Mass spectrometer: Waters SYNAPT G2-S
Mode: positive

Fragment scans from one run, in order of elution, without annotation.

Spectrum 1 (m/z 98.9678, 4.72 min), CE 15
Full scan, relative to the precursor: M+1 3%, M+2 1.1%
| mass/charge | I(rel) |
| --- | --- |
| 57.102 | 100 |

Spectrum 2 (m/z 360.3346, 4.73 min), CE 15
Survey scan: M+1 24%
| mass/charge | I(rel) |
| --- | --- |
| 91.047 | 15 |
| 134.087 | 1 |
| 138.884 | 2 |
| 197.116 | 1 |
| 202.934 | 1 |
| 239.079 | 1 |
| 247.948 | 1 |
| 268.279 | 44 |
| 268.914 | 1 |
| 269.283 | 12 |
| 270.278 | 1 |
| 270.286 | 1 |
| 309.712 | 2 |
| 360.335 | 100 |

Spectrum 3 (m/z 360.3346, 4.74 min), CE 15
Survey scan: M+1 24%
| mass/charge | I(rel) |
| --- | --- |
| 89.035 | 1 |
| 91.047 | 20 |
| 93.062 | 1 |
| 268.279 | 43 |
| 269.281 | 8 |
| 343.279 | 1 |
| 358.103 | 1 |
| 360.335 | 100 |

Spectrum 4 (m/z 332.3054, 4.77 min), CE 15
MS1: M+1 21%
| mass/charge | I(rel) |
| --- | --- |
| 91.048 | 19 |
| 92.051 | 1 |
| 240.250 | 49 |
| 241.253 | 9 |
| 332.305 | 100 |

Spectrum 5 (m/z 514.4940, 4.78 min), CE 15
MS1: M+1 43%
| mass/charge | I(rel) |
| --- | --- |
| 58.061 | 3 |
| 61.033 | 2 |
| 91.048 | 4 |
| 212.222 | 3 |
| 240.249 | 22 |
| 241.254 | 9 |
| 296.108 | 2 |
| 330.104 | 2 |
| 387.413 | 2 |
| 388.389 | 3 |
| 422.437 | 48 |
| 423.441 | 10 |
| 471.177 | 2 |
| 514.493 | 100 |

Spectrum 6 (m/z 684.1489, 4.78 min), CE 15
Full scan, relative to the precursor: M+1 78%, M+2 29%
| mass/charge | I(rel) |
| --- | --- |
| 147.057 | 14 |
| 207.016 | 32 |
| 221.068 | 31 |
| 266.981 | 22 |
| 324.961 | 14 |
| 340.992 | 100 |
| 341.993 | 18 |
| 342.989 | 20 |
| 355.042 | 30 |
| 356.042 | 10 |
| 429.055 | 62 |
| 430.062 | 19 |
| 431.058 | 13 |
| 684.144 | 22 |

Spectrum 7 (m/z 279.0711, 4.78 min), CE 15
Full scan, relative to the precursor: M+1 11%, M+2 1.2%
| mass/charge | I(rel) |
| --- | --- |
| 138.941 | 10 |
| 140.111 | 20 |
| 171.022 | 11 |
| 173.038 | 49 |
| 201.024 | 19 |
| 201.030 | 100 |
| 202.034 | 34 |
| 209.061 | 10 |
| 220.994 | 18 |
| 238.087 | 41 |
| 262.155 | 14 |
| 263.212 | 12 |
| 275.864 | 10 |
| 279.072 | 78 |

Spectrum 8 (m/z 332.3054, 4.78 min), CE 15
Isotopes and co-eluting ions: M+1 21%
| mass/charge | I(rel) |
| --- | --- |
| 91.048 | 19 |
| 92.051 | 1 |
| 240.250 | 42 |
| 241.253 | 7 |
| 332.306 | 100 |

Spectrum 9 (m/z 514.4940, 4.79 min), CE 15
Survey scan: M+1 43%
| mass/charge | I(rel) |
| --- | --- |
| 58.063 | 2 |
| 127.066 | 5 |
| 226.233 | 3 |
| 240.250 | 19 |
| 277.141 | 2 |
| 315.128 | 2 |
| 349.145 | 2 |
| 403.405 | 2 |
| 421.489 | 2 |
| 422.437 | 44 |
| 423.441 | 16 |
| 424.447 | 7 |
| 465.296 | 10 |
| 514.494 | 100 |

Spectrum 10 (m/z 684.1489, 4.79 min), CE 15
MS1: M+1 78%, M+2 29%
| mass/charge | I(rel) |
| --- | --- |
| 147.055 | 19 |
| 207.017 | 27 |
| 221.069 | 15 |
| 222.066 | 11 |
| 324.970 | 12 |
| 340.991 | 100 |
| 341.993 | 20 |
| 342.992 | 11 |
| 355.041 | 33 |
| 400.954 | 15 |
| 429.052 | 15 |
| 429.063 | 17 |
| 430.056 | 9 |
| 684.150 | 20 |

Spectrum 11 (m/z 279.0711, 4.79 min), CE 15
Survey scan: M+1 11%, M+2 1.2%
| mass/charge | I(rel) |
| --- | --- |
| 77.081 | 7 |
| 106.058 | 14 |
| 147.023 | 9 |
| 154.063 | 7 |
| 155.073 | 8 |
| 163.099 | 9 |
| 170.016 | 7 |
| 171.026 | 16 |
| 173.952 | 17 |
| 180.078 | 7 |
| 193.044 | 13 |
| 201.029 | 100 |
| 202.037 | 25 |
| 279.072 | 81 |

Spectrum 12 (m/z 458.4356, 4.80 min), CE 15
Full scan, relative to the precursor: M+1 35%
| mass/charge | I(rel) |
| --- | --- |
| 91.048 | 12 |
| 139.074 | 3 |
| 160.838 | 3 |
| 198.205 | 3 |
| 212.217 | 12 |
| 212.224 | 18 |
| 213.224 | 4 |
| 250.728 | 3 |
| 288.134 | 4 |
| 325.107 | 3 |
| 328.030 | 3 |
| 366.382 | 48 |
| 367.385 | 8 |
| 458.437 | 100 |

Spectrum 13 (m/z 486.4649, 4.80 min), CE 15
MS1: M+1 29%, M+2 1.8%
| mass/charge | I(rel) |
| --- | --- |
| 121.041 | 4 |
| 133.070 | 3 |
| 212.222 | 7 |
| 213.227 | 4 |
| 240.252 | 23 |
| 241.254 | 5 |
| 355.127 | 3 |
| 372.717 | 3 |
| 394.409 | 36 |
| 395.411 | 19 |
| 396.406 | 3 |
| 413.691 | 4 |
| 479.309 | 3 |
| 486.465 | 100 |

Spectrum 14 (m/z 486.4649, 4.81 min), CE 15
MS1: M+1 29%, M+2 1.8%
| mass/charge | I(rel) |
| --- | --- |
| 91.047 | 3 |
| 100.104 | 2 |
| 212.221 | 5 |
| 226.232 | 2 |
| 240.250 | 14 |
| 365.119 | 2 |
| 394.410 | 37 |
| 395.162 | 2 |
| 395.413 | 15 |
| 396.422 | 6 |
| 405.386 | 2 |
| 414.419 | 3 |
| 478.117 | 2 |
| 486.464 | 100 |

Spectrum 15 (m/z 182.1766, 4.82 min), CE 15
| mass/charge | I(rel) |
| --- | --- |
| 51.999 | 49 |
| 54.938 | 60 |
| 63.021 | 75 |
| 64.059 | 68 |
| 106.060 | 60 |
| 110.964 | 100 |
| 138.156 | 45 |
| 138.861 | 49 |
| 140.981 | 51 |
| 142.183 | 49 |
| 143.003 | 57 |
| 159.806 | 75 |
| 166.099 | 45 |
| 176.949 | 56 |

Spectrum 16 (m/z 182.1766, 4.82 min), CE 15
| mass/charge | I(rel) |
| --- | --- |
| 67.093 | 65 |
| 87.122 | 41 |
| 96.061 | 33 |
| 106.890 | 39 |
| 106.909 | 29 |
| 111.083 | 96 |
| 126.037 | 59 |
| 162.175 | 100 |

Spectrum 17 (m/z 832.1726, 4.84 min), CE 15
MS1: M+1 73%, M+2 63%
| mass/charge | I(rel) |
| --- | --- |
| 73.041 | 20 |
| 147.055 | 38 |
| 207.016 | 21 |
| 221.068 | 86 |
| 266.974 | 23 |
| 266.981 | 19 |
| 281.025 | 28 |
| 281.030 | 65 |
| 327.941 | 18 |
| 355.034 | 25 |
| 355.043 | 100 |
| 356.044 | 57 |
| 357.039 | 24 |
| 832.169 | 49 |

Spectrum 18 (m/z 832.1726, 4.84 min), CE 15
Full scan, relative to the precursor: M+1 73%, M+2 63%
| mass/charge | I(rel) |
| --- | --- |
| 141.062 | 13 |
| 147.058 | 14 |
| 207.017 | 17 |
| 221.067 | 38 |
| 234.107 | 11 |
| 266.975 | 20 |
| 266.983 | 20 |
| 281.030 | 49 |
| 282.028 | 37 |
| 284.914 | 42 |
| 326.940 | 11 |
| 340.991 | 20 |
| 355.042 | 100 |
| 832.169 | 27 |

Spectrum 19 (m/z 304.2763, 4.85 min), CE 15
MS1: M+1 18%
| mass/charge | I(rel) |
| --- | --- |
| 74.918 | 2 |
| 81.000 | 2 |
| 91.047 | 36 |
| 106.051 | 3 |
| 115.869 | 2 |
| 142.025 | 3 |
| 184.818 | 2 |
| 185.949 | 2 |
| 212.222 | 57 |
| 213.222 | 10 |
| 222.740 | 2 |
| 249.936 | 2 |
| 282.301 | 2 |
| 304.277 | 100 |

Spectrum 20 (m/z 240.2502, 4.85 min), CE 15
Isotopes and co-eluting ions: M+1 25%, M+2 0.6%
| mass/charge | I(rel) |
| --- | --- |
| 109.096 | 7 |
| 139.101 | 5 |
| 140.036 | 8 |
| 142.147 | 8 |
| 149.929 | 5 |
| 171.117 | 5 |
| 187.041 | 8 |
| 201.027 | 8 |
| 204.066 | 5 |
| 210.111 | 13 |
| 225.021 | 9 |
| 229.052 | 5 |
| 240.251 | 100 |

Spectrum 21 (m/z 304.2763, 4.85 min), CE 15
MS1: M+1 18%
| mass/charge | I(rel) |
| --- | --- |
| 91.048 | 39 |
| 92.048 | 2 |
| 177.100 | 2 |
| 184.189 | 2 |
| 186.959 | 2 |
| 190.128 | 2 |
| 202.795 | 2 |
| 212.220 | 63 |
| 213.165 | 2 |
| 213.224 | 9 |
| 254.968 | 2 |
| 260.106 | 2 |
| 266.978 | 2 |
| 304.275 | 100 |

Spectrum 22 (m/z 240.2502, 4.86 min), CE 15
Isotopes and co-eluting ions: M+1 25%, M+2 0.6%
| mass/charge | I(rel) |
| --- | --- |
| 121.055 | 6 |
| 146.089 | 14 |
| 158.970 | 7 |
| 168.157 | 6 |
| 186.014 | 11 |
| 202.022 | 9 |
| 225.067 | 7 |
| 240.248 | 100 |

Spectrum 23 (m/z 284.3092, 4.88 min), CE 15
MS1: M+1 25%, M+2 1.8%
| mass/charge | I(rel) |
| --- | --- |
| 62.944 | 14 |
| 82.090 | 11 |
| 118.054 | 10 |
| 123.082 | 9 |
| 149.932 | 10 |
| 160.075 | 9 |
| 212.232 | 13 |
| 225.776 | 10 |
| 238.073 | 26 |
| 239.160 | 13 |
| 240.843 | 21 |
| 256.897 | 16 |
| 264.114 | 23 |
| 284.306 | 100 |

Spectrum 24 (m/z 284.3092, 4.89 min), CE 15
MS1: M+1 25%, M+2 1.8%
| mass/charge | I(rel) |
| --- | --- |
| 75.903 | 4 |
| 112.958 | 4 |
| 141.078 | 5 |
| 144.955 | 5 |
| 155.073 | 6 |
| 165.104 | 9 |
| 173.083 | 9 |
| 185.179 | 4 |
| 213.805 | 4 |
| 239.039 | 9 |
| 241.960 | 5 |
| 242.100 | 5 |
| 243.148 | 6 |
| 284.308 | 100 |

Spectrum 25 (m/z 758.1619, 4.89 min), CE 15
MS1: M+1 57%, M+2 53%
| mass/charge | I(rel) |
| --- | --- |
| 147.053 | 12 |
| 207.017 | 12 |
| 221.069 | 25 |
| 222.070 | 10 |
| 281.028 | 100 |
| 282.028 | 19 |
| 340.987 | 21 |
| 340.996 | 16 |
| 341.993 | 16 |
| 355.039 | 14 |
| 429.050 | 11 |
| 503.070 | 16 |
| 504.070 | 16 |
| 758.172 | 23 |

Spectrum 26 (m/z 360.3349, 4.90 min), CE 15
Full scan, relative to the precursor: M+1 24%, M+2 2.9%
| mass/charge | I(rel) |
| --- | --- |
| 83.096 | 1 |
| 91.047 | 22 |
| 132.901 | 2 |
| 181.860 | 1 |
| 268.279 | 47 |
| 268.869 | 1 |
| 269.284 | 6 |
| 285.296 | 1 |
| 316.311 | 1 |
| 360.334 | 100 |

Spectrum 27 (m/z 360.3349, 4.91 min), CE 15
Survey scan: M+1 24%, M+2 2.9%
| mass/charge | I(rel) |
| --- | --- |
| 91.047 | 15 |
| 92.051 | 1 |
| 149.015 | 1 |
| 268.279 | 52 |
| 268.734 | 1 |
| 269.282 | 13 |
| 271.901 | 1 |
| 360.335 | 100 |

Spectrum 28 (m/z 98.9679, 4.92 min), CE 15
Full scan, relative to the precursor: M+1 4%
| mass/charge | I(rel) |
| --- | --- |
| 50.906 | 76 |
| 73.975 | 100 |
| 86.915 | 60 |
| 95.052 | 60 |

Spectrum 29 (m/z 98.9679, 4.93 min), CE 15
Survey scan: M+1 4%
| mass/charge | I(rel) |
| --- | --- |
| 55.642 | 44 |
| 61.653 | 64 |
| 68.259 | 75 |
| 79.213 | 27 |
| 88.623 | 100 |

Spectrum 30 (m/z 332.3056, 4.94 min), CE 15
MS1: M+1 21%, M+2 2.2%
| mass/charge | I(rel) |
| --- | --- |
| 91.048 | 19 |
| 92.051 | 2 |
| 240.250 | 39 |
| 241.253 | 7 |
| 332.305 | 100 |

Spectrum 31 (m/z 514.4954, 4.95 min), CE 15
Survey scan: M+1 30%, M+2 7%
| mass/charge | I(rel) |
| --- | --- |
| 51.972 | 2 |
| 240.248 | 11 |
| 240.253 | 15 |
| 241.248 | 2 |
| 241.260 | 2 |
| 285.141 | 2 |
| 331.236 | 2 |
| 379.196 | 2 |
| 422.439 | 39 |
| 422.978 | 2 |
| 423.440 | 11 |
| 423.452 | 2 |
| 486.810 | 2 |
| 514.495 | 100 |

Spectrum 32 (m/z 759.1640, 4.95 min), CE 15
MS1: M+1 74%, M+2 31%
| mass/charge | I(rel) |
| --- | --- |
| 147.054 | 19 |
| 207.021 | 21 |
| 221.068 | 24 |
| 266.980 | 20 |
| 281.030 | 100 |
| 282.031 | 51 |
| 326.939 | 15 |
| 340.990 | 34 |
| 341.990 | 21 |
| 430.053 | 28 |
| 504.069 | 21 |
| 505.062 | 18 |
| 759.155 | 15 |
| 759.171 | 21 |

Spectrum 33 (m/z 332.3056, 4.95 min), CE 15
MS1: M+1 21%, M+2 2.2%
| mass/charge | I(rel) |
| --- | --- |
| 91.048 | 19 |
| 92.052 | 2 |
| 240.251 | 45 |
| 241.253 | 10 |
| 332.306 | 100 |

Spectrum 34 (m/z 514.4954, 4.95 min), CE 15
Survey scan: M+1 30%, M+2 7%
| mass/charge | I(rel) |
| --- | --- |
| 126.119 | 1 |
| 142.935 | 2 |
| 226.235 | 1 |
| 230.082 | 1 |
| 240.251 | 18 |
| 256.091 | 1 |
| 266.073 | 2 |
| 268.276 | 3 |
| 283.147 | 1 |
| 328.262 | 1 |
| 422.440 | 32 |
| 423.443 | 10 |
| 508.196 | 1 |
| 514.495 | 100 |

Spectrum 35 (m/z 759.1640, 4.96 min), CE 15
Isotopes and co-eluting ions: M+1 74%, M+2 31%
| mass/charge | I(rel) |
| --- | --- |
| 207.017 | 12 |
| 221.063 | 10 |
| 221.068 | 31 |
| 266.975 | 12 |
| 281.029 | 100 |
| 282.029 | 25 |
| 283.024 | 14 |
| 340.992 | 20 |
| 341.992 | 19 |
| 355.040 | 16 |
| 415.006 | 14 |
| 431.049 | 11 |
| 504.063 | 21 |
| 759.165 | 19 |

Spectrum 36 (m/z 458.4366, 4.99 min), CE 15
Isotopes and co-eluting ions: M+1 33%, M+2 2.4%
| mass/charge | I(rel) |
| --- | --- |
| 91.048 | 7 |
| 119.051 | 3 |
| 159.110 | 3 |
| 208.080 | 5 |
| 210.203 | 3 |
| 212.219 | 20 |
| 213.223 | 10 |
| 232.139 | 3 |
| 366.376 | 39 |
| 366.385 | 25 |
| 367.376 | 9 |
| 367.386 | 30 |
| 368.396 | 3 |
| 458.437 | 100 |

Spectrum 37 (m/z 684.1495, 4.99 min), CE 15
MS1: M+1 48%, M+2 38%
| mass/charge | I(rel) |
| --- | --- |
| 207.017 | 52 |
| 221.068 | 41 |
| 222.068 | 13 |
| 266.980 | 25 |
| 340.992 | 100 |
| 341.989 | 28 |
| 355.035 | 14 |
| 355.043 | 25 |
| 356.042 | 17 |
| 400.953 | 22 |
| 429.056 | 32 |
| 483.879 | 15 |
| 621.325 | 18 |
| 684.156 | 17 |

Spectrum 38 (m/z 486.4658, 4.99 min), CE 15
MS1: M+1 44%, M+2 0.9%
| mass/charge | I(rel) |
| --- | --- |
| 91.048 | 6 |
| 198.202 | 3 |
| 212.225 | 7 |
| 240.249 | 13 |
| 240.257 | 3 |
| 240.731 | 3 |
| 247.025 | 3 |
| 251.100 | 3 |
| 267.026 | 2 |
| 334.102 | 3 |
| 371.127 | 2 |
| 394.409 | 39 |
| 395.411 | 18 |
| 486.467 | 100 |

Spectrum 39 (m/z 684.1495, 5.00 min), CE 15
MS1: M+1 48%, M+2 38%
| mass/charge | I(rel) |
| --- | --- |
| 147.055 | 16 |
| 207.019 | 48 |
| 221.066 | 64 |
| 266.979 | 16 |
| 281.023 | 15 |
| 281.032 | 22 |
| 340.991 | 100 |
| 341.993 | 35 |
| 342.989 | 32 |
| 355.043 | 42 |
| 357.035 | 17 |
| 429.055 | 57 |
| 430.056 | 21 |
| 684.152 | 35 |

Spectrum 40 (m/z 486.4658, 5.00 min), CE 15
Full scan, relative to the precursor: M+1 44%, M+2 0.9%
| mass/charge | I(rel) |
| --- | --- |
| 212.219 | 5 |
| 212.229 | 4 |
| 226.230 | 2 |
| 240.250 | 8 |
| 241.255 | 4 |
| 377.278 | 2 |
| 394.409 | 53 |
| 394.754 | 2 |
| 395.403 | 4 |
| 395.410 | 5 |
| 395.419 | 6 |
| 396.421 | 3 |
| 451.940 | 2 |
| 486.465 | 100 |

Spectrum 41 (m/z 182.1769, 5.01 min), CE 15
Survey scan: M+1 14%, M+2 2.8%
| mass/charge | I(rel) |
| --- | --- |
| 52.991 | 24 |
| 56.941 | 27 |
| 58.949 | 39 |
| 83.955 | 34 |
| 87.894 | 100 |
| 88.893 | 23 |
| 109.038 | 56 |
| 110.070 | 47 |
| 120.058 | 37 |
| 135.908 | 53 |
| 143.850 | 39 |
| 154.040 | 29 |
| 155.078 | 49 |
| 168.088 | 29 |

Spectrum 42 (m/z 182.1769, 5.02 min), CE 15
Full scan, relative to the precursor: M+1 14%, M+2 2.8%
| mass/charge | I(rel) |
| --- | --- |
| 75.016 | 68 |
| 98.967 | 83 |
| 102.863 | 54 |
| 112.999 | 100 |
| 124.014 | 78 |
| 128.034 | 59 |
| 165.132 | 95 |

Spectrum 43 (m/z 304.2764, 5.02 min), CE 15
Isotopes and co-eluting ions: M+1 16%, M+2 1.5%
| mass/charge | I(rel) |
| --- | --- |
| 58.060 | 4 |
| 87.965 | 2 |
| 91.048 | 53 |
| 153.104 | 2 |
| 160.157 | 2 |
| 161.118 | 2 |
| 172.086 | 2 |
| 186.962 | 2 |
| 212.221 | 69 |
| 213.223 | 13 |
| 225.069 | 2 |
| 256.905 | 3 |
| 264.960 | 2 |
| 304.276 | 100 |

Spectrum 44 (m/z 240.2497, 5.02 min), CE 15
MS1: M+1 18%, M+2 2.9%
| mass/charge | I(rel) |
| --- | --- |
| 98.969 | 14 |
| 107.065 | 4 |
| 112.078 | 6 |
| 134.058 | 12 |
| 138.940 | 5 |
| 159.105 | 8 |
| 182.162 | 8 |
| 193.152 | 6 |
| 199.180 | 6 |
| 221.153 | 11 |
| 224.124 | 7 |
| 231.862 | 21 |
| 240.253 | 100 |

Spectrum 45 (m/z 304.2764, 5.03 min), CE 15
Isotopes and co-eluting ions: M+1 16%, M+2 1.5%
| mass/charge | I(rel) |
| --- | --- |
| 58.059 | 1 |
| 91.047 | 34 |
| 91.108 | 2 |
| 92.051 | 4 |
| 108.048 | 2 |
| 180.065 | 1 |
| 190.919 | 2 |
| 193.905 | 1 |
| 212.222 | 56 |
| 213.225 | 6 |
| 213.764 | 1 |
| 214.233 | 3 |
| 250.958 | 2 |
| 304.276 | 100 |

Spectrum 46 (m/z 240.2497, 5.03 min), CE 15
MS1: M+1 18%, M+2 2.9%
| mass/charge | I(rel) |
| --- | --- |
| 61.050 | 8 |
| 98.971 | 5 |
| 110.064 | 9 |
| 118.033 | 4 |
| 118.088 | 4 |
| 121.060 | 8 |
| 135.071 | 5 |
| 145.150 | 4 |
| 151.108 | 6 |
| 158.967 | 8 |
| 205.086 | 10 |
| 226.071 | 9 |
| 240.250 | 100 |

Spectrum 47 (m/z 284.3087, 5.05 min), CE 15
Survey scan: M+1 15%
| mass/charge | I(rel) |
| --- | --- |
| 51.993 | 19 |
| 65.034 | 16 |
| 112.962 | 16 |
| 121.031 | 19 |
| 150.021 | 29 |
| 163.209 | 37 |
| 166.072 | 19 |
| 181.154 | 16 |
| 221.118 | 26 |
| 248.719 | 19 |
| 255.736 | 17 |
| 264.098 | 21 |
| 270.723 | 26 |
| 284.312 | 100 |

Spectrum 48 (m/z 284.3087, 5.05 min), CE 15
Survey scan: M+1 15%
| mass/charge | I(rel) |
| --- | --- |
| 116.924 | 4 |
| 151.086 | 6 |
| 177.073 | 12 |
| 179.954 | 5 |
| 188.049 | 10 |
| 200.200 | 6 |
| 214.137 | 4 |
| 228.107 | 5 |
| 243.060 | 6 |
| 268.737 | 7 |
| 284.309 | 100 |

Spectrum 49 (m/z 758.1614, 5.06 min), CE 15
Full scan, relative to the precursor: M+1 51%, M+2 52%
| mass/charge | I(rel) |
| --- | --- |
| 73.041 | 15 |
| 147.056 | 15 |
| 207.016 | 14 |
| 221.067 | 18 |
| 266.978 | 12 |
| 281.030 | 100 |
| 282.030 | 24 |
| 326.944 | 11 |
| 340.994 | 29 |
| 355.043 | 11 |
| 417.006 | 16 |
| 429.054 | 20 |
| 503.067 | 16 |
| 758.157 | 17 |

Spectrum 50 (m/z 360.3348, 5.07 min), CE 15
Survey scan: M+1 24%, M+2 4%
| mass/charge | I(rel) |
| --- | --- |
| 91.048 | 14 |
| 92.050 | 1 |
| 96.005 | 1 |
| 119.075 | 1 |
| 150.052 | 1 |
| 176.984 | 1 |
| 184.194 | 1 |
| 223.934 | 1 |
| 237.746 | 2 |
| 268.279 | 42 |
| 269.285 | 11 |
| 270.281 | 1 |
| 276.227 | 1 |
| 360.334 | 100 |

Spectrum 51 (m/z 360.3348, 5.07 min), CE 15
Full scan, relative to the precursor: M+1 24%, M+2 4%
| mass/charge | I(rel) |
| --- | --- |
| 91.048 | 14 |
| 195.110 | 1 |
| 268.279 | 48 |
| 269.281 | 11 |
| 304.243 | 1 |
| 360.334 | 100 |

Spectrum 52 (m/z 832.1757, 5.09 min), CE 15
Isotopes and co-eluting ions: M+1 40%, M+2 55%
| mass/charge | I(rel) |
| --- | --- |
| 221.066 | 24 |
| 221.071 | 24 |
| 223.068 | 13 |
| 266.980 | 32 |
| 281.030 | 84 |
| 340.990 | 28 |
| 341.993 | 13 |
| 355.041 | 100 |
| 356.044 | 36 |
| 357.041 | 38 |
| 363.296 | 16 |
| 384.891 | 14 |
| 490.201 | 13 |
| 832.175 | 21 |

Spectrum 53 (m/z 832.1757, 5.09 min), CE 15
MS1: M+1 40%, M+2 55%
| mass/charge | I(rel) |
| --- | --- |
| 73.042 | 10 |
| 147.052 | 25 |
| 207.018 | 16 |
| 221.069 | 27 |
| 266.984 | 10 |
| 281.028 | 57 |
| 282.029 | 11 |
| 340.990 | 17 |
| 355.042 | 100 |
| 356.043 | 44 |
| 357.052 | 13 |
| 416.010 | 12 |
| 700.575 | 10 |
| 832.174 | 40 |

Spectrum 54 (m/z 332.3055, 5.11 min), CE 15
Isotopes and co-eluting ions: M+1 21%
| mass/charge | I(rel) |
| --- | --- |
| 91.048 | 20 |
| 240.250 | 50 |
| 241.247 | 2 |
| 241.254 | 9 |
| 242.255 | 1 |
| 332.305 | 100 |

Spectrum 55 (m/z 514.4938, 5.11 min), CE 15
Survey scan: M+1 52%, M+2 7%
| mass/charge | I(rel) |
| --- | --- |
| 212.090 | 4 |
| 226.234 | 3 |
| 240.250 | 30 |
| 241.254 | 3 |
| 242.255 | 5 |
| 334.996 | 4 |
| 355.256 | 3 |
| 358.323 | 2 |
| 422.440 | 62 |
| 423.446 | 13 |
| 424.442 | 2 |
| 508.686 | 3 |
| 511.185 | 3 |
| 514.497 | 100 |

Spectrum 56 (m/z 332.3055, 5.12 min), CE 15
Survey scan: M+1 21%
| mass/charge | I(rel) |
| --- | --- |
| 91.048 | 21 |
| 92.050 | 1 |
| 240.250 | 49 |
| 241.254 | 7 |
| 332.306 | 100 |

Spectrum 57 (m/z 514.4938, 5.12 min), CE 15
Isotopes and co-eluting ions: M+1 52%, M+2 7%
| mass/charge | I(rel) |
| --- | --- |
| 58.062 | 3 |
| 200.219 | 3 |
| 240.248 | 19 |
| 241.252 | 4 |
| 320.122 | 3 |
| 347.126 | 3 |
| 422.439 | 36 |
| 422.767 | 3 |
| 423.437 | 8 |
| 423.446 | 11 |
| 440.084 | 2 |
| 451.158 | 2 |
| 483.820 | 2 |
| 514.492 | 100 |

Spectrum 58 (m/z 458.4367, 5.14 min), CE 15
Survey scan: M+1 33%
| mass/charge | I(rel) |
| --- | --- |
| 91.048 | 7 |
| 103.937 | 12 |
| 149.058 | 3 |
| 198.208 | 3 |
| 211.768 | 4 |
| 212.221 | 30 |
| 213.222 | 5 |
| 366.379 | 59 |
| 367.382 | 9 |
| 367.389 | 4 |
| 373.916 | 6 |
| 426.005 | 3 |
| 450.240 | 3 |
| 458.434 | 100 |

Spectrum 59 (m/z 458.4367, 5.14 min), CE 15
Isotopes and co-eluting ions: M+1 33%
| mass/charge | I(rel) |
| --- | --- |
| 91.049 | 4 |
| 198.207 | 4 |
| 212.219 | 21 |
| 213.223 | 4 |
| 217.238 | 2 |
| 238.115 | 2 |
| 280.883 | 2 |
| 304.077 | 2 |
| 339.048 | 2 |
| 366.384 | 42 |
| 367.380 | 5 |
| 367.389 | 10 |
| 368.384 | 4 |
| 458.436 | 100 |

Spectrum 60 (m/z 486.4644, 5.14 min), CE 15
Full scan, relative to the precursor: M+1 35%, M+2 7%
| mass/charge | I(rel) |
| --- | --- |
| 91.048 | 7 |
| 177.117 | 3 |
| 212.220 | 5 |
| 213.220 | 4 |
| 240.249 | 18 |
| 241.252 | 4 |
| 247.022 | 3 |
| 291.268 | 4 |
| 394.375 | 3 |
| 394.409 | 51 |
| 395.416 | 25 |
| 396.416 | 3 |
| 446.169 | 3 |
| 486.466 | 100 |

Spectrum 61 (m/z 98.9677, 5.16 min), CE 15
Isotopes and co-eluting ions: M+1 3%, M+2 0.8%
| mass/charge | I(rel) |
| --- | --- |
| 55.926 | 97 |
| 61.078 | 56 |
| 68.934 | 40 |
| 69.963 | 77 |
| 71.917 | 71 |
| 76.043 | 65 |
| 84.916 | 100 |
| 88.040 | 54 |
| 92.075 | 74 |
| 95.111 | 54 |
| 96.994 | 57 |

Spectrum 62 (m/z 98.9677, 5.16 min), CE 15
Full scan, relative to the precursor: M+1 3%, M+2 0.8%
| mass/charge | I(rel) |
| --- | --- |
| 62.067 | 54 |
| 67.860 | 47 |
| 72.507 | 100 |
| 78.471 | 60 |
| 83.278 | 43 |
| 83.292 | 69 |

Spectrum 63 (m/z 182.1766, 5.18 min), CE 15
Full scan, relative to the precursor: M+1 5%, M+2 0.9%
| mass/charge | I(rel) |
| --- | --- |
| 55.051 | 38 |
| 64.029 | 24 |
| 64.955 | 30 |
| 68.097 | 28 |
| 85.012 | 100 |
| 93.048 | 34 |
| 104.009 | 23 |
| 112.093 | 23 |
| 137.097 | 37 |
| 150.020 | 51 |
| 154.187 | 33 |
| 154.877 | 33 |
| 168.174 | 27 |
| 178.076 | 27 |

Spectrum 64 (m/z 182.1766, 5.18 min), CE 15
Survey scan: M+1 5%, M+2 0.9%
| mass/charge | I(rel) |
| --- | --- |
| 98.965 | 18 |
| 106.055 | 29 |
| 115.128 | 40 |
| 122.073 | 85 |
| 159.974 | 78 |
| 166.124 | 35 |
| 182.174 | 100 |

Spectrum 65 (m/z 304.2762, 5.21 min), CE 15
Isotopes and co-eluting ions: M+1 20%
| mass/charge | I(rel) |
| --- | --- |
| 91.048 | 24 |
| 92.050 | 3 |
| 115.041 | 1 |
| 137.100 | 1 |
| 143.051 | 2 |
| 148.085 | 1 |
| 156.073 | 2 |
| 196.929 | 4 |
| 212.220 | 43 |
| 213.226 | 7 |
| 214.227 | 2 |
| 230.235 | 1 |
| 287.806 | 1 |
| 304.276 | 100 |

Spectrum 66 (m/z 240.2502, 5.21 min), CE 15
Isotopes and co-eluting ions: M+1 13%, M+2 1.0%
| mass/charge | I(rel) |
| --- | --- |
| 97.030 | 6 |
| 99.967 | 5 |
| 121.069 | 6 |
| 156.946 | 4 |
| 158.968 | 7 |
| 162.092 | 4 |
| 169.060 | 4 |
| 187.095 | 6 |
| 240.252 | 100 |

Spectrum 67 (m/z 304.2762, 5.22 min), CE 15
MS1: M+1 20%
| mass/charge | I(rel) |
| --- | --- |
| 58.062 | 2 |
| 91.048 | 36 |
| 98.954 | 2 |
| 136.101 | 3 |
| 179.118 | 2 |
| 212.220 | 81 |
| 213.224 | 13 |
| 214.233 | 2 |
| 243.118 | 2 |
| 304.276 | 100 |

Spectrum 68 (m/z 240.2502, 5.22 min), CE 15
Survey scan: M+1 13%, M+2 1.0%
| mass/charge | I(rel) |
| --- | --- |
| 70.061 | 8 |
| 91.048 | 7 |
| 178.056 | 10 |
| 187.095 | 4 |
| 199.802 | 14 |
| 240.250 | 100 |

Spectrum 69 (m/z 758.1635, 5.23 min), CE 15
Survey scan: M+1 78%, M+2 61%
| mass/charge | I(rel) |
| --- | --- |
| 147.054 | 21 |
| 207.018 | 27 |
| 221.069 | 32 |
| 281.027 | 100 |
| 281.034 | 26 |
| 282.028 | 31 |
| 340.991 | 45 |
| 341.993 | 13 |
| 355.038 | 14 |
| 429.065 | 14 |
| 503.069 | 12 |
| 504.064 | 12 |
| 505.066 | 15 |
| 758.164 | 37 |

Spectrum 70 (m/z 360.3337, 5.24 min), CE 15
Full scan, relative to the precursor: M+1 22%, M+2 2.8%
| mass/charge | I(rel) |
| --- | --- |
| 91.047 | 16 |
| 135.092 | 1 |
| 182.227 | 1 |
| 202.088 | 1 |
| 268.279 | 44 |
| 269.281 | 9 |
| 270.287 | 2 |
| 276.130 | 1 |
| 352.900 | 1 |
| 360.334 | 100 |

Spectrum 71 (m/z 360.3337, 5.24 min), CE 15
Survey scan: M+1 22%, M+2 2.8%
| mass/charge | I(rel) |
| --- | --- |
| 91.047 | 18 |
| 92.052 | 3 |
| 268.279 | 47 |
| 268.734 | 1 |
| 269.282 | 16 |
| 270.281 | 2 |
| 270.287 | 2 |
| 360.335 | 100 |

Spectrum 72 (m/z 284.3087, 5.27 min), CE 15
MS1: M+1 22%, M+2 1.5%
| mass/charge | I(rel) |
| --- | --- |
| 65.904 | 7 |
| 69.882 | 8 |
| 114.106 | 10 |
| 126.112 | 7 |
| 152.118 | 12 |
| 184.957 | 9 |
| 195.820 | 20 |
| 228.058 | 9 |
| 228.122 | 7 |
| 250.104 | 9 |
| 270.333 | 15 |
| 275.824 | 7 |
| 278.844 | 28 |
| 284.310 | 100 |

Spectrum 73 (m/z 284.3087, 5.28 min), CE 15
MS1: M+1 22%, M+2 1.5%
| mass/charge | I(rel) |
| --- | --- |
| 60.975 | 3 |
| 73.060 | 7 |
| 85.097 | 4 |
| 114.002 | 5 |
| 116.925 | 3 |
| 128.025 | 6 |
| 159.065 | 3 |
| 209.827 | 4 |
| 221.967 | 5 |
| 266.978 | 5 |
| 267.975 | 4 |
| 284.309 | 100 |

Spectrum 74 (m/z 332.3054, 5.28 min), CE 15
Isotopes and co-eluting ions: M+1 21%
| mass/charge | I(rel) |
| --- | --- |
| 91.048 | 21 |
| 92.051 | 2 |
| 240.250 | 53 |
| 241.254 | 10 |
| 242.258 | 1 |
| 332.305 | 100 |

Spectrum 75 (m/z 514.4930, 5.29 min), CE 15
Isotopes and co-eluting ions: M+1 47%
| mass/charge | I(rel) |
| --- | --- |
| 91.050 | 5 |
| 167.046 | 2 |
| 226.234 | 6 |
| 240.250 | 19 |
| 240.260 | 3 |
| 241.252 | 2 |
| 332.121 | 2 |
| 342.693 | 2 |
| 342.916 | 5 |
| 422.440 | 50 |
| 423.446 | 23 |
| 485.713 | 3 |
| 508.082 | 2 |
| 514.494 | 100 |

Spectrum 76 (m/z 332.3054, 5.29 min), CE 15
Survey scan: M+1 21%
| mass/charge | I(rel) |
| --- | --- |
| 91.048 | 19 |
| 240.250 | 44 |
| 241.254 | 9 |
| 332.306 | 100 |

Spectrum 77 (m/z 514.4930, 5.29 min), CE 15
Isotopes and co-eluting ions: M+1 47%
| mass/charge | I(rel) |
| --- | --- |
| 91.048 | 2 |
| 240.251 | 29 |
| 241.253 | 4 |
| 331.114 | 1 |
| 345.082 | 2 |
| 388.215 | 4 |
| 422.433 | 11 |
| 422.440 | 28 |
| 423.155 | 3 |
| 423.443 | 17 |
| 433.278 | 3 |
| 485.962 | 1 |
| 501.177 | 2 |
| 514.493 | 100 |

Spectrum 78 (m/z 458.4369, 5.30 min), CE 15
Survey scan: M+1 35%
| mass/charge | I(rel) |
| --- | --- |
| 138.182 | 4 |
| 170.180 | 4 |
| 198.203 | 5 |
| 198.207 | 4 |
| 199.796 | 5 |
| 212.221 | 37 |
| 232.124 | 4 |
| 267.953 | 5 |
| 283.186 | 5 |
| 366.382 | 46 |
| 367.381 | 14 |
| 367.389 | 9 |
| 452.862 | 4 |
| 458.436 | 100 |

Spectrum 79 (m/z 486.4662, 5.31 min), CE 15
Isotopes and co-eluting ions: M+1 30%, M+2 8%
| mass/charge | I(rel) |
| --- | --- |
| 112.071 | 6 |
| 212.224 | 5 |
| 213.229 | 4 |
| 226.233 | 5 |
| 240.249 | 13 |
| 260.225 | 4 |
| 394.409 | 62 |
| 395.404 | 4 |
| 395.414 | 19 |
| 396.425 | 5 |
| 429.220 | 4 |
| 454.982 | 4 |
| 461.964 | 8 |
| 486.464 | 100 |

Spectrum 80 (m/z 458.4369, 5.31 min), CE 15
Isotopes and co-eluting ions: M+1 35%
| mass/charge | I(rel) |
| --- | --- |
| 91.046 | 4 |
| 152.131 | 3 |
| 212.221 | 26 |
| 213.224 | 4 |
| 250.285 | 2 |
| 293.256 | 1 |
| 309.263 | 3 |
| 366.380 | 64 |
| 367.383 | 20 |
| 368.720 | 2 |
| 396.308 | 2 |
| 404.202 | 2 |
| 449.073 | 3 |
| 458.436 | 100 |

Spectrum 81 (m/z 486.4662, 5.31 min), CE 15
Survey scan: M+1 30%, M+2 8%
| mass/charge | I(rel) |
| --- | --- |
| 146.827 | 3 |
| 212.222 | 17 |
| 213.221 | 3 |
| 240.247 | 4 |
| 270.963 | 3 |
| 306.765 | 3 |
| 331.237 | 5 |
| 358.082 | 3 |
| 373.023 | 5 |
| 394.408 | 36 |
| 395.406 | 9 |
| 395.417 | 14 |
| 397.421 | 3 |
| 486.467 | 100 |

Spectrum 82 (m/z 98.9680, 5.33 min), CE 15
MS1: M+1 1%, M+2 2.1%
| mass/charge | I(rel) |
| --- | --- |
| 66.903 | 54 |
| 71.032 | 75 |
| 76.099 | 61 |
| 79.014 | 86 |
| 85.984 | 100 |

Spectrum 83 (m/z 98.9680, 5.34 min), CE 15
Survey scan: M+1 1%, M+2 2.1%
| mass/charge | I(rel) |
| --- | --- |
| 50.808 | 68 |
| 59.681 | 64 |
| 63.712 | 95 |
| 71.220 | 100 |
| 81.286 | 81 |
| 85.792 | 68 |

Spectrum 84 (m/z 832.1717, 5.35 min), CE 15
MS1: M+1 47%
| mass/charge | I(rel) |
| --- | --- |
| 147.053 | 17 |
| 147.057 | 14 |
| 207.018 | 17 |
| 221.066 | 44 |
| 266.979 | 28 |
| 281.030 | 100 |
| 282.027 | 15 |
| 340.992 | 13 |
| 355.044 | 86 |
| 356.044 | 48 |
| 357.046 | 12 |
| 429.062 | 24 |
| 508.112 | 15 |
| 832.175 | 45 |

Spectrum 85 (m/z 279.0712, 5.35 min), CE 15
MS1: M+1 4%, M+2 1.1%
| mass/charge | I(rel) |
| --- | --- |
| 110.016 | 5 |
| 115.048 | 8 |
| 142.938 | 9 |
| 173.036 | 8 |
| 174.051 | 7 |
| 184.037 | 13 |
| 201.032 | 100 |
| 202.035 | 16 |
| 222.918 | 6 |
| 247.080 | 10 |
| 248.975 | 12 |
| 263.195 | 7 |
| 264.189 | 9 |
| 279.069 | 35 |

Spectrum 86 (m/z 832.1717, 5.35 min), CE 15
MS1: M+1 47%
| mass/charge | I(rel) |
| --- | --- |
| 147.055 | 50 |
| 207.016 | 15 |
| 221.068 | 44 |
| 266.982 | 29 |
| 281.026 | 28 |
| 281.032 | 39 |
| 282.028 | 51 |
| 283.028 | 12 |
| 340.994 | 19 |
| 341.993 | 17 |
| 355.044 | 100 |
| 356.039 | 14 |
| 356.047 | 14 |
| 832.173 | 30 |

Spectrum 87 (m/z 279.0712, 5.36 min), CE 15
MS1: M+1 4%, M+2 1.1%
| mass/charge | I(rel) |
| --- | --- |
| 95.055 | 6 |
| 107.050 | 9 |
| 116.051 | 6 |
| 129.056 | 17 |
| 154.067 | 7 |
| 171.022 | 19 |
| 176.938 | 7 |
| 183.022 | 24 |
| 195.079 | 14 |
| 201.031 | 100 |
| 202.032 | 23 |
| 219.123 | 7 |
| 248.969 | 7 |
| 279.073 | 66 |

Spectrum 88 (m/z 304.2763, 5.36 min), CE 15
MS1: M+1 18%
| mass/charge | I(rel) |
| --- | --- |
| 58.059 | 4 |
| 91.047 | 45 |
| 92.051 | 6 |
| 94.874 | 3 |
| 111.083 | 3 |
| 131.845 | 2 |
| 180.106 | 3 |
| 190.242 | 3 |
| 212.221 | 56 |
| 213.225 | 11 |
| 249.215 | 2 |
| 259.970 | 2 |
| 300.201 | 2 |
| 304.276 | 100 |

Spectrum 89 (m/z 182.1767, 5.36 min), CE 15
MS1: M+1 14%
| mass/charge | I(rel) |
| --- | --- |
| 54.031 | 89 |
| 76.003 | 78 |
| 87.981 | 42 |
| 96.073 | 97 |
| 98.968 | 47 |
| 100.977 | 58 |
| 101.102 | 100 |
| 142.042 | 69 |
| 148.076 | 58 |
| 182.174 | 64 |

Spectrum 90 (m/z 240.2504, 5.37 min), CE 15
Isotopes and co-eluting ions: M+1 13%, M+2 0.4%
| mass/charge | I(rel) |
| --- | --- |
| 134.085 | 9 |
| 142.969 | 8 |
| 153.084 | 9 |
| 188.079 | 6 |
| 240.251 | 100 |

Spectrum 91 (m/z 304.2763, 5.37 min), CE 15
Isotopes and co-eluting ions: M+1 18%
| mass/charge | I(rel) |
| --- | --- |
| 91.047 | 32 |
| 92.050 | 5 |
| 92.054 | 1 |
| 129.048 | 2 |
| 149.047 | 2 |
| 212.221 | 63 |
| 212.773 | 3 |
| 213.222 | 15 |
| 214.231 | 2 |
| 302.056 | 2 |
| 304.276 | 100 |
